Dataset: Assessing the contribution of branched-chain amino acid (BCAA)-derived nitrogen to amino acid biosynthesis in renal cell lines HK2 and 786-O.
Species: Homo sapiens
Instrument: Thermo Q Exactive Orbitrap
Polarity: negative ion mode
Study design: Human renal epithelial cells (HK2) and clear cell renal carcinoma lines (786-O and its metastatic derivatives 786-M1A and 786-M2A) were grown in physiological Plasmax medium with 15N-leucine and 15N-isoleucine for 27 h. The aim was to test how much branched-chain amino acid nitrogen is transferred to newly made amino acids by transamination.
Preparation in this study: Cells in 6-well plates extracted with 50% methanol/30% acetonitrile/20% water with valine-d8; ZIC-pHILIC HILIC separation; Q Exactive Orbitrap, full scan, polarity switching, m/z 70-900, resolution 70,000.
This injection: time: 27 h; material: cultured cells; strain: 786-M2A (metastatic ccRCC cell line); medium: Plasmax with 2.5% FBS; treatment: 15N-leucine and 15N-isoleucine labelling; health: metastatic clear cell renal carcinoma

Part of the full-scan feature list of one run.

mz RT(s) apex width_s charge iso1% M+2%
416.991 126 6.7e4 18 - - -
743.540 126 5.1e4 8 - - -
121.029 128 8.0e5 11 - - -
108.996 129 3.2e5 34 - - -
107.050 129 1.5e5 304 - - -
134.047 129 9.9e4 32 - - -
351.020 129 6.9e4 10 - - -
245.056 130 7.2e4 11 - - -
149.968 130 6.1e4 15 - - -
138.019 131 6.6e5 14 - - -
84.009 131 4.2e5 6 - - -
219.163 131 8.4e4 8 - - -
261.149 131 5.8e4 8 - - -
294.903 133 2.0e5 46 - - -
207.138 133 6.1e4 6 - - -
334.895 134 2.8e5 46 - - -
135.970 134 1.4e5 11 - - -
186.973 134 1.1e5 23 - - -
207.829 134 8.0e4 25 - - -
229.057 134 6.7e4 15 - - -
89.043 134 5.2e4 39 - - -
160.061 135 1.3e5 30 - - -
75.002 135 7.4e4 11 - - -
440.859 135 6.6e4 27 - - -
310.877 135 5.8e4 19 - - -
121.029 136 7.6e5 6 - - -
138.019 136 6.6e5 5 - - -
400.867 136 2.0e5 43 - - -
312.913 136 1.0e5 44 - - -
137.035 136 6.8e4 14 - - -
249.781 136 6.6e4 30 - - -
506.830 136 5.6e4 14 - - -
162.902 138 1.1e5 20 - - -
219.186 138 9.3e4 25 - - -
164.899 138 8.1e4 21 - - -
75.015 138 7.2e4 16 - - -
219.140 138 5.1e4 10 - - -
103.999 139 4.0e5 8 - - -
125.900 139 2.6e5 15 - - -
140.978 139 9.1e4 60 - - -
